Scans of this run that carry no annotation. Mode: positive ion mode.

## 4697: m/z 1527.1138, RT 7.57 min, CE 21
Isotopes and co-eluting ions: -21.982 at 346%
MZ 184.0732 rel_int 1.00, MZ 185.0770 rel_int 0.05, MZ 760.5849 rel_int 0.36, MZ 761.5883 rel_int 0.31, MZ 768.5908 rel_int 0.03, MZ 769.5928 rel_int 0.03, MZ 782.5677 rel_int 0.03, MZ 783.5701 rel_int 0.04, MZ 784.5786 rel_int 0.05, MZ 785.5862 rel_int 0.03, MZ 786.6000 rel_int 0.08

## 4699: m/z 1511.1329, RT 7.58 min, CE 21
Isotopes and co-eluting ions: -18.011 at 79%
MZ 164.0083 rel_int 0.17, MZ 184.0733 rel_int 1.00, MZ 185.0772 rel_int 0.07, MZ 603.5344 rel_int 0.35, MZ 604.5373 rel_int 0.04, MZ 625.5163 rel_int 0.08, MZ 626.5197 rel_int 0.10, MZ 627.5346 rel_int 0.27, MZ 723.4935 rel_int 0.09, MZ 724.4987 rel_int 0.07, MZ 760.5846 rel_int 0.48, MZ 761.5880 rel_int 0.43, MZ 766.5349 rel_int 0.37, MZ 767.5383 rel_int 0.36

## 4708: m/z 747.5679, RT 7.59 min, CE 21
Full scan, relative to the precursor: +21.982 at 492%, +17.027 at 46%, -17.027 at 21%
MZ 184.0732 rel_int 1.00, MZ 185.0769 rel_int 0.09, MZ 604.5374 rel_int 0.06, MZ 605.5403 rel_int 0.06, MZ 606.5436 rel_int 0.26, MZ 649.5163 rel_int 0.02, MZ 747.5687 rel_int 0.72

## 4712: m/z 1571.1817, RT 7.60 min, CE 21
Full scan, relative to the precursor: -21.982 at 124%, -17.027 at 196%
MZ 184.0732 rel_int 1.00, MZ 185.0768 rel_int 0.02, MZ 198.0891 rel_int 0.02, MZ 786.6003 rel_int 0.32, MZ 787.6038 rel_int 0.03

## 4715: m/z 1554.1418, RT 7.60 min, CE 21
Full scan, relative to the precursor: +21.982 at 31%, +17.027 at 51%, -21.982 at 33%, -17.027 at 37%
MZ 184.0732 rel_int 1.00, MZ 760.5847 rel_int 0.08, MZ 761.5886 rel_int 0.03, MZ 768.5897 rel_int 0.02, MZ 786.6000 rel_int 0.65, MZ 787.6031 rel_int 0.06, MZ 794.6053 rel_int 0.03, MZ 808.5803 rel_int 0.02, MZ 809.5864 rel_int 0.03, MZ 810.5964 rel_int 0.05, MZ 1554.1619 rel_int 0.45

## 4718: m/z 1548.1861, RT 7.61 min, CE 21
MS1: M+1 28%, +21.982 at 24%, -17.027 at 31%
MZ 184.0732 rel_int 1.00, MZ 185.0769 rel_int 0.14, MZ 186.0777 rel_int 0.05, MZ 599.5002 rel_int 0.03, MZ 723.4933 rel_int 0.03, MZ 760.5846 rel_int 0.05, MZ 761.5880 rel_int 0.09, MZ 762.5909 rel_int 0.08, MZ 782.5673 rel_int 0.09, MZ 786.6000 rel_int 0.04, MZ 787.6036 rel_int 0.09, MZ 788.6066 rel_int 0.08, MZ 789.6090 rel_int 0.03, MZ 1548.1881 rel_int 0.14

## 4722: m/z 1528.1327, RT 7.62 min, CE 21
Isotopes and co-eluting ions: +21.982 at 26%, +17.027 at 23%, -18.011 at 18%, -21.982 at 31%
MZ 184.0732 rel_int 1.00, MZ 760.5845 rel_int 0.83, MZ 761.5878 rel_int 0.06, MZ 768.5914 rel_int 0.02, MZ 782.5648 rel_int 0.02, MZ 783.5708 rel_int 0.03, MZ 784.5790 rel_int 0.02, MZ 1528.1390 rel_int 0.40

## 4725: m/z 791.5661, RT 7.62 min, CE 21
MZ 120.9662 rel_int 0.06, MZ 164.0083 rel_int 0.17, MZ 184.0734 rel_int 0.30, MZ 185.0771 rel_int 0.06, MZ 186.0777 rel_int 0.06, MZ 341.3052 rel_int 0.03, MZ 605.5497 rel_int 0.14, MZ 606.5533 rel_int 1.00, MZ 607.5576 rel_int 0.02, MZ 628.5383 rel_int 0.07, MZ 649.5161 rel_int 0.04, MZ 650.5195 rel_int 0.48, MZ 651.5331 rel_int 0.14, MZ 748.4965 rel_int 0.18

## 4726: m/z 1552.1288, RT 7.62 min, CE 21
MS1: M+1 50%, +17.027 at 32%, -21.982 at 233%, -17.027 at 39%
MZ 184.0733 rel_int 0.68, MZ 599.5005 rel_int 0.06, MZ 625.5165 rel_int 0.13, MZ 723.4932 rel_int 0.06, MZ 724.4963 rel_int 0.06, MZ 749.5088 rel_int 0.14, MZ 760.5849 rel_int 0.19, MZ 782.5670 rel_int 0.16, MZ 783.5700 rel_int 0.21, MZ 784.5777 rel_int 0.15, MZ 786.6004 rel_int 0.07, MZ 808.5824 rel_int 0.41, MZ 809.5864 rel_int 0.07, MZ 1552.1337 rel_int 1.00

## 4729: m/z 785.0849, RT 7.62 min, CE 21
MZ 184.0732 rel_int 1.00, MZ 185.0771 rel_int 0.03

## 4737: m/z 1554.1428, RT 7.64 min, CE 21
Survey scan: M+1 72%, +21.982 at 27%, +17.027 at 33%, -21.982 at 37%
MZ 184.0732 rel_int 1.00, MZ 185.0769 rel_int 0.10, MZ 760.5854 rel_int 0.04, MZ 761.5887 rel_int 0.04, MZ 782.5657 rel_int 0.04, MZ 783.5710 rel_int 0.02, MZ 786.6002 rel_int 0.30, MZ 787.6035 rel_int 0.36, MZ 788.5183 rel_int 0.03, MZ 788.6056 rel_int 0.19, MZ 808.5816 rel_int 0.05, MZ 812.5203 rel_int 0.04

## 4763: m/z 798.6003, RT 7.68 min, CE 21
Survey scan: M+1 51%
MZ 86.0964 rel_int 0.04, MZ 162.9557 rel_int 0.04, MZ 184.0732 rel_int 1.00, MZ 739.4651 rel_int 0.08, MZ 798.6097 rel_int 0.71

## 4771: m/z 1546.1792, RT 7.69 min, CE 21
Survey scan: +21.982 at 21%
MZ 184.0731 rel_int 1.00, MZ 760.5845 rel_int 0.18, MZ 761.5880 rel_int 0.02, MZ 786.6000 rel_int 0.20, MZ 1546.1776 rel_int 1.00

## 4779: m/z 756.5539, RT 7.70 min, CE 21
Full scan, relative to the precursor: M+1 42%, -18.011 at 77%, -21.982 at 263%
MZ 86.0963 rel_int 0.03, MZ 95.0856 rel_int 0.03, MZ 146.9818 rel_int 0.05, MZ 184.0733 rel_int 0.69, MZ 327.2899 rel_int 0.04, MZ 341.3047 rel_int 0.12, MZ 459.2478 rel_int 0.02, MZ 502.2902 rel_int 0.04, MZ 573.4834 rel_int 0.05, MZ 615.5342 rel_int 0.73, MZ 616.5388 rel_int 0.04, MZ 697.4717 rel_int 0.05, MZ 724.5268 rel_int 0.03, MZ 756.5469 rel_int 1.00

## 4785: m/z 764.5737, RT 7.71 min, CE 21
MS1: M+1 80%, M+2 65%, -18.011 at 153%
MZ 102.1276 rel_int 1.00, MZ 184.0733 rel_int 0.29, MZ 185.0769 rel_int 0.10, MZ 186.0778 rel_int 0.09, MZ 187.0813 rel_int 0.02, MZ 203.0855 rel_int 0.02, MZ 361.2743 rel_int 0.04, MZ 378.2766 rel_int 0.02, MZ 387.2895 rel_int 0.09, MZ 404.2922 rel_int 0.03, MZ 579.5281 rel_int 0.02, MZ 764.5781 rel_int 0.56

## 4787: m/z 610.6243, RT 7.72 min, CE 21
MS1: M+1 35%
MZ 73.0467 rel_int 0.06, MZ 74.0964 rel_int 0.45, MZ 221.0842 rel_int 0.11, MZ 239.0949 rel_int 0.12, MZ 281.2949 rel_int 0.23, MZ 282.2789 rel_int 0.21, MZ 285.0095 rel_int 0.08, MZ 299.0616 rel_int 0.12, MZ 299.3057 rel_int 0.33, MZ 355.0698 rel_int 0.87, MZ 356.0708 rel_int 0.19, MZ 415.0364 rel_int 0.06, MZ 537.5347 rel_int 1.00, MZ 610.6240 rel_int 0.47

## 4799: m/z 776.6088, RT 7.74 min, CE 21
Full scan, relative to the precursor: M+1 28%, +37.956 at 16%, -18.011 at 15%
MZ 184.0733 rel_int 1.00, MZ 185.0769 rel_int 0.16, MZ 186.0778 rel_int 0.06, MZ 385.2738 rel_int 0.07, MZ 387.2894 rel_int 0.26, MZ 390.2765 rel_int 0.07, MZ 413.3054 rel_int 0.04, MZ 522.3552 rel_int 0.13, MZ 635.5372 rel_int 0.03, MZ 744.5896 rel_int 0.04, MZ 776.6079 rel_int 0.59

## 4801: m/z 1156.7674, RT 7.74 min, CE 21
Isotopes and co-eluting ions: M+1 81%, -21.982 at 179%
MZ 994.7160 rel_int 0.03, MZ 1156.7688 rel_int 1.00

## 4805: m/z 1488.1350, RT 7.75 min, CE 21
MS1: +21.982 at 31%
MZ 184.0733 rel_int 1.00, MZ 760.5809 rel_int 0.03, MZ 761.5887 rel_int 0.04, MZ 786.6002 rel_int 0.94, MZ 787.6054 rel_int 0.08, MZ 1488.1394 rel_int 0.21

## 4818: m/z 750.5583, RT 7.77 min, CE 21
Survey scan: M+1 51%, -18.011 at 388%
MZ 88.1120 rel_int 1.00, MZ 146.9818 rel_int 0.06, MZ 164.0081 rel_int 0.03, MZ 184.0733 rel_int 0.29, MZ 185.0765 rel_int 0.04, MZ 203.0854 rel_int 0.03, MZ 361.2735 rel_int 0.05, MZ 364.2609 rel_int 0.03, MZ 387.2893 rel_int 0.08, MZ 496.3386 rel_int 0.06, MZ 626.5197 rel_int 0.09, MZ 707.4952 rel_int 0.06, MZ 718.5734 rel_int 0.03, MZ 750.5476 rel_int 0.71

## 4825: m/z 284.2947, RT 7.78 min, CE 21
MZ 284.0550 rel_int 0.01, MZ 284.2946 rel_int 1.00

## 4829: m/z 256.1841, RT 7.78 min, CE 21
MZ 88.0758 rel_int 0.01, MZ 194.0093 rel_int 0.06, MZ 256.1841 rel_int 1.00

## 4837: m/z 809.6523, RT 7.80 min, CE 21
MZ 86.0964 rel_int 0.05, MZ 146.9818 rel_int 0.10, MZ 184.0732 rel_int 1.00, MZ 604.5381 rel_int 0.05, MZ 625.5164 rel_int 0.02, MZ 626.5194 rel_int 0.14, MZ 750.5119 rel_int 0.13

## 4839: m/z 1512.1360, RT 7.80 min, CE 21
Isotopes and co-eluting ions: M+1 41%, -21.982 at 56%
MZ 184.0733 rel_int 1.00, MZ 361.2747 rel_int 0.05, MZ 760.5836 rel_int 0.67, MZ 761.5863 rel_int 0.06, MZ 782.5674 rel_int 0.06, MZ 783.5717 rel_int 0.04, MZ 784.5747 rel_int 0.04, MZ 786.5990 rel_int 0.19, MZ 787.6055 rel_int 0.05, MZ 792.5526 rel_int 0.05, MZ 808.5820 rel_int 0.12, MZ 809.5839 rel_int 0.12, MZ 810.5948 rel_int 0.17, MZ 1512.1283 rel_int 0.69

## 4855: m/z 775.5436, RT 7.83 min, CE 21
MZ 184.0733 rel_int 1.00, MZ 185.0769 rel_int 0.13, MZ 732.5014 rel_int 0.02

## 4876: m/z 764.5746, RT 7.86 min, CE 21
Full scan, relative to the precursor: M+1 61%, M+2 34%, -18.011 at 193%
MZ 102.1277 rel_int 1.00, MZ 184.0733 rel_int 0.17, MZ 185.0769 rel_int 0.04, MZ 186.0783 rel_int 0.02, MZ 262.2531 rel_int 0.05, MZ 264.2683 rel_int 0.04, MZ 387.2899 rel_int 0.04, MZ 764.5649 rel_int 0.40

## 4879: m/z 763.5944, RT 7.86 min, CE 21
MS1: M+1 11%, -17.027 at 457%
MZ 102.1277 rel_int 0.14, MZ 184.0733 rel_int 1.00, MZ 185.0769 rel_int 0.22, MZ 186.0776 rel_int 0.13, MZ 578.5219 rel_int 0.07, MZ 720.5010 rel_int 0.02, MZ 763.6006 rel_int 0.97

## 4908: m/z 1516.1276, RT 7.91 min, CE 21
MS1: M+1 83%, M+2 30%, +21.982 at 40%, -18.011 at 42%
MZ 164.0083 rel_int 0.07, MZ 184.0733 rel_int 0.12, MZ 341.3048 rel_int 0.10, MZ 605.5497 rel_int 0.60, MZ 606.5531 rel_int 0.07, MZ 628.5356 rel_int 0.04, MZ 629.5496 rel_int 0.55, MZ 630.5533 rel_int 0.04, MZ 726.5103 rel_int 0.03, MZ 746.5960 rel_int 0.04, MZ 768.5497 rel_int 0.10, MZ 769.5526 rel_int 0.14, MZ 770.5602 rel_int 0.14, MZ 1516.1282 rel_int 1.00

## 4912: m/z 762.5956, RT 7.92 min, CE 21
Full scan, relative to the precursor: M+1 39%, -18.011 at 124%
MZ 184.0732 rel_int 1.00, MZ 185.0770 rel_int 0.08, MZ 186.0778 rel_int 0.03, MZ 762.5975 rel_int 0.87

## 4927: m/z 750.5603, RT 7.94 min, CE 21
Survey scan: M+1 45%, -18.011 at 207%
MZ 88.1120 rel_int 1.00, MZ 164.0086 rel_int 0.04, MZ 184.0733 rel_int 0.15, MZ 185.0767 rel_int 0.06, MZ 186.0775 rel_int 0.06, MZ 607.5579 rel_int 0.04, MZ 608.5596 rel_int 0.03, MZ 609.5671 rel_int 0.07, MZ 707.4977 rel_int 0.08, MZ 750.5500 rel_int 0.73

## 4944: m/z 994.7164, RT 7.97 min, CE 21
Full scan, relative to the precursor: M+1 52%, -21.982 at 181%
MZ 994.7156 rel_int 1.00

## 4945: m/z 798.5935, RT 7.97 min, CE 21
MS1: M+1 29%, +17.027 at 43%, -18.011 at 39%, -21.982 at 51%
MZ 86.0964 rel_int 0.02, MZ 184.0732 rel_int 1.00, MZ 185.0769 rel_int 0.14, MZ 186.0776 rel_int 0.05, MZ 655.5657 rel_int 0.04, MZ 656.5687 rel_int 0.07, MZ 657.5723 rel_int 0.51, MZ 739.4612 rel_int 0.04

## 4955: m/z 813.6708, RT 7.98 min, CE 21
MZ 184.0732 rel_int 1.00, MZ 185.0769 rel_int 0.13

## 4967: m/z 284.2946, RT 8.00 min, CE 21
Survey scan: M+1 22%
MZ 284.0564 rel_int 0.01, MZ 284.2946 rel_int 1.00

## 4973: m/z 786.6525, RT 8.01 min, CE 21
MZ 184.0732 rel_int 1.00, MZ 185.0769 rel_int 0.02

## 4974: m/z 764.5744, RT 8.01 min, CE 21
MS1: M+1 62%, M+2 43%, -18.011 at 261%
MZ 102.1277 rel_int 1.00, MZ 184.0734 rel_int 0.37, MZ 185.0772 rel_int 0.08, MZ 186.0777 rel_int 0.03

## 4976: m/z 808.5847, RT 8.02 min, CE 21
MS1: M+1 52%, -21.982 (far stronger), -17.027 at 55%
MZ 86.0964 rel_int 0.05, MZ 146.9817 rel_int 0.15, MZ 164.0083 rel_int 0.02, MZ 184.0732 rel_int 0.39, MZ 511.2801 rel_int 0.03, MZ 554.3215 rel_int 0.04, MZ 603.5341 rel_int 0.07, MZ 625.5108 rel_int 0.21, MZ 625.5704 rel_int 0.06, MZ 749.4990 rel_int 0.16, MZ 749.5641 rel_int 0.03, MZ 776.5549 rel_int 0.03, MZ 790.6525 rel_int 0.03, MZ 808.5764 rel_int 1.00

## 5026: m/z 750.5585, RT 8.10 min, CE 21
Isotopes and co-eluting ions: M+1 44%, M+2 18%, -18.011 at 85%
MZ 88.1120 rel_int 1.00, MZ 146.9817 rel_int 0.03, MZ 184.0733 rel_int 0.04, MZ 627.5319 rel_int 0.02, MZ 750.5570 rel_int 0.55

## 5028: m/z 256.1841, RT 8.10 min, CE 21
MZ 194.0093 rel_int 0.06, MZ 256.1842 rel_int 1.00

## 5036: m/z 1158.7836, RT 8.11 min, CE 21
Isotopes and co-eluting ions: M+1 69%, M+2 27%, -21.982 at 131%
MZ 996.7314 rel_int 0.02, MZ 1158.7843 rel_int 1.00

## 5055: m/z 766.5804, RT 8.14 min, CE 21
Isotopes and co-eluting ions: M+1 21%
MZ 102.1277 rel_int 1.00, MZ 103.1310 rel_int 0.26, MZ 766.5806 rel_int 0.54

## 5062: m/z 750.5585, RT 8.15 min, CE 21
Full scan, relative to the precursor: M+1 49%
MZ 88.1120 rel_int 1.00, MZ 89.1153 rel_int 0.22, MZ 164.0084 rel_int 0.03, MZ 665.4594 rel_int 0.02, MZ 709.5129 rel_int 0.06

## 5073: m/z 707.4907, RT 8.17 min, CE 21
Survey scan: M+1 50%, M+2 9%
MZ 142.1590 rel_int 0.01, MZ 184.0732 rel_int 0.04, MZ 495.2641 rel_int 0.01, MZ 551.3287 rel_int 0.03, MZ 566.5588 rel_int 0.02, MZ 607.3904 rel_int 0.04, MZ 663.4529 rel_int 0.03, MZ 707.4899 rel_int 1.00

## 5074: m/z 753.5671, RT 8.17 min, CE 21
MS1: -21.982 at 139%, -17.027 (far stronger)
MZ 88.1120 rel_int 0.76, MZ 89.1154 rel_int 0.24, MZ 90.1187 rel_int 0.02, MZ 120.9662 rel_int 0.02, MZ 164.0084 rel_int 0.06, MZ 363.2896 rel_int 0.10, MZ 391.3204 rel_int 0.03, MZ 392.2927 rel_int 0.05, MZ 590.5593 rel_int 0.02, MZ 612.5432 rel_int 0.02, MZ 613.5549 rel_int 0.02, MZ 685.4349 rel_int 0.03, MZ 710.5168 rel_int 0.13, MZ 753.5646 rel_int 1.00

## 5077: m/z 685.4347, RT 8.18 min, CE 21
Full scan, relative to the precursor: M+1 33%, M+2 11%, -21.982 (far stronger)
MZ 685.2050 rel_int 0.02, MZ 685.4344 rel_int 1.00

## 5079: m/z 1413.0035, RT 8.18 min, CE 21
MZ 165.1129 rel_int 0.02, MZ 551.3257 rel_int 0.03, MZ 603.6066 rel_int 0.02, MZ 607.3900 rel_int 0.08, MZ 663.4558 rel_int 0.13, MZ 750.5582 rel_int 1.00, MZ 751.5596 rel_int 0.10, MZ 810.5982 rel_int 0.04, MZ 1364.3958 rel_int 0.02

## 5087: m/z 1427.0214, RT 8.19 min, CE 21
MZ 521.2026 rel_int 0.10, MZ 664.4587 rel_int 0.14, MZ 692.6685 rel_int 0.10, MZ 764.5718 rel_int 0.87, MZ 765.5740 rel_int 1.00, MZ 810.5906 rel_int 0.11, MZ 910.5493 rel_int 0.12

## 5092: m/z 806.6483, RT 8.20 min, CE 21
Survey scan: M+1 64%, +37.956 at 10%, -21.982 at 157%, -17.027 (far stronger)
MZ 142.1592 rel_int 0.01, MZ 144.1380 rel_int 0.01, MZ 184.0736 rel_int 0.01, MZ 806.6481 rel_int 1.00

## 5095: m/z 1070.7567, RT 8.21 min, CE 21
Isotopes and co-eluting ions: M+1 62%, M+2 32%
MZ 130.8331 rel_int 0.17, MZ 146.9818 rel_int 0.21, MZ 160.1836 rel_int 0.16, MZ 202.0896 rel_int 0.30, MZ 347.7399 rel_int 0.16, MZ 495.2650 rel_int 0.18, MZ 551.3268 rel_int 0.30, MZ 607.3912 rel_int 0.31, MZ 608.5896 rel_int 0.17, MZ 609.5773 rel_int 0.16, MZ 663.4515 rel_int 1.00, MZ 798.5341 rel_int 0.75, MZ 974.6613 rel_int 0.16

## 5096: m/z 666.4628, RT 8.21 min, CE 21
MZ 102.1276 rel_int 1.00, MZ 281.2950 rel_int 0.02, MZ 299.3054 rel_int 0.03, MZ 309.3262 rel_int 0.02, MZ 310.3104 rel_int 0.02, MZ 327.3376 rel_int 0.03, MZ 497.2718 rel_int 0.03, MZ 498.2763 rel_int 0.03, MZ 553.3338 rel_int 0.03, MZ 554.3370 rel_int 0.05, MZ 565.5662 rel_int 0.20, MZ 610.4014 rel_int 0.07, MZ 666.4631 rel_int 0.12

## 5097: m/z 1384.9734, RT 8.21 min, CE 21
MZ 601.5148 rel_int 0.09, MZ 607.3896 rel_int 0.17, MZ 608.3939 rel_int 0.17, MZ 611.8909 rel_int 0.10, MZ 663.4534 rel_int 0.47, MZ 664.4569 rel_int 0.46, MZ 707.3490 rel_int 0.10, MZ 722.5273 rel_int 1.00, MZ 723.5311 rel_int 0.93, MZ 810.5997 rel_int 0.14, MZ 886.6393 rel_int 0.11, MZ 1223.2113 rel_int 0.10

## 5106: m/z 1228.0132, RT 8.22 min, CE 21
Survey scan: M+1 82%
MZ 146.9819 rel_int 0.02, MZ 281.2955 rel_int 0.09, MZ 282.2791 rel_int 0.13, MZ 299.3058 rel_int 0.15, MZ 309.3264 rel_int 0.09, MZ 310.3103 rel_int 0.13, MZ 327.3365 rel_int 0.12, MZ 565.5664 rel_int 1.00, MZ 566.5698 rel_int 0.04, MZ 810.6006 rel_int 0.03, MZ 836.6119 rel_int 0.02, MZ 1228.0155 rel_int 0.13

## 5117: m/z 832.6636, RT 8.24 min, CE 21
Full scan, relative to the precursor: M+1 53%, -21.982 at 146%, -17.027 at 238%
MZ 832.6631 rel_int 1.00

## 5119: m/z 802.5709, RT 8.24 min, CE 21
MZ 120.9661 rel_int 0.03, MZ 140.1433 rel_int 0.02, MZ 164.0083 rel_int 0.08, MZ 184.0732 rel_int 1.00, MZ 185.0770 rel_int 0.03, MZ 413.2656 rel_int 0.03, MZ 491.2529 rel_int 0.02, MZ 639.5696 rel_int 0.02, MZ 661.5505 rel_int 0.07, MZ 759.5293 rel_int 0.18, MZ 802.5655 rel_int 0.47

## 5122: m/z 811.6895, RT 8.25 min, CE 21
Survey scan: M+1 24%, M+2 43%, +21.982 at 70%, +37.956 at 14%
MZ 86.0964 rel_int 0.05, MZ 146.9816 rel_int 0.09, MZ 184.0733 rel_int 1.00, MZ 264.2686 rel_int 0.56, MZ 265.2719 rel_int 0.29, MZ 282.2788 rel_int 0.06, MZ 606.5526 rel_int 0.05, MZ 613.6105 rel_int 0.12, MZ 628.5353 rel_int 0.12, MZ 630.6191 rel_int 0.07, MZ 631.6212 rel_int 0.35, MZ 649.6318 rel_int 0.07, MZ 752.5258 rel_int 0.11, MZ 793.6743 rel_int 0.84

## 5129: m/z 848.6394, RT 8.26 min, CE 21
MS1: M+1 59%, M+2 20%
MZ 184.0732 rel_int 0.07, MZ 186.1853 rel_int 0.01, MZ 663.6197 rel_int 0.02, MZ 665.5439 rel_int 0.01, MZ 665.6025 rel_int 0.01, MZ 707.5958 rel_int 0.01, MZ 789.5979 rel_int 0.01, MZ 848.6373 rel_int 1.00

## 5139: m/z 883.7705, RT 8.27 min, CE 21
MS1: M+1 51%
MZ 102.1278 rel_int 0.08, MZ 127.8681 rel_int 0.05, MZ 163.9559 rel_int 0.05, MZ 260.2825 rel_int 0.06, MZ 263.1767 rel_int 0.05, MZ 264.2687 rel_int 0.90, MZ 282.2799 rel_int 0.10, MZ 612.6068 rel_int 0.27, MZ 630.6181 rel_int 0.51, MZ 648.6287 rel_int 0.11, MZ 792.6699 rel_int 1.00, MZ 793.6704 rel_int 0.09, MZ 797.5047 rel_int 0.11, MZ 810.6820 rel_int 0.76

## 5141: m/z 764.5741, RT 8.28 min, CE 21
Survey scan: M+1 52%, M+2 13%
MZ 102.1276 rel_int 1.00, MZ 663.4530 rel_int 0.02, MZ 764.5737 rel_int 0.38

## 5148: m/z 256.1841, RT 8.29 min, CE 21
MZ 194.0092 rel_int 0.06, MZ 256.1841 rel_int 1.00

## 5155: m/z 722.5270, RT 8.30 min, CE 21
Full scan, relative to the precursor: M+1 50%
MZ 102.1279 rel_int 0.01, MZ 184.0735 rel_int 0.05, MZ 185.0772 rel_int 0.01, MZ 186.0776 rel_int 0.01, MZ 495.2658 rel_int 0.10, MZ 551.3280 rel_int 0.23, MZ 607.3906 rel_int 0.26, MZ 608.3917 rel_int 0.01, MZ 663.4532 rel_int 0.30, MZ 664.4581 rel_int 0.02, MZ 722.5268 rel_int 1.00

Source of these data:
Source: Homo sapiens; human cytomegalovirus
Instrument: Thermo Orbitrap Exploris 240
Sample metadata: treatment: HCMV infection with phosphonoacetic acid; method: positive mode, reversed phase C18; dose: 100 ug/mL; strain: primary human foreskin fibroblasts (HFF); material: cultured primary fibroblast cells; time: 72 hours post infection
Data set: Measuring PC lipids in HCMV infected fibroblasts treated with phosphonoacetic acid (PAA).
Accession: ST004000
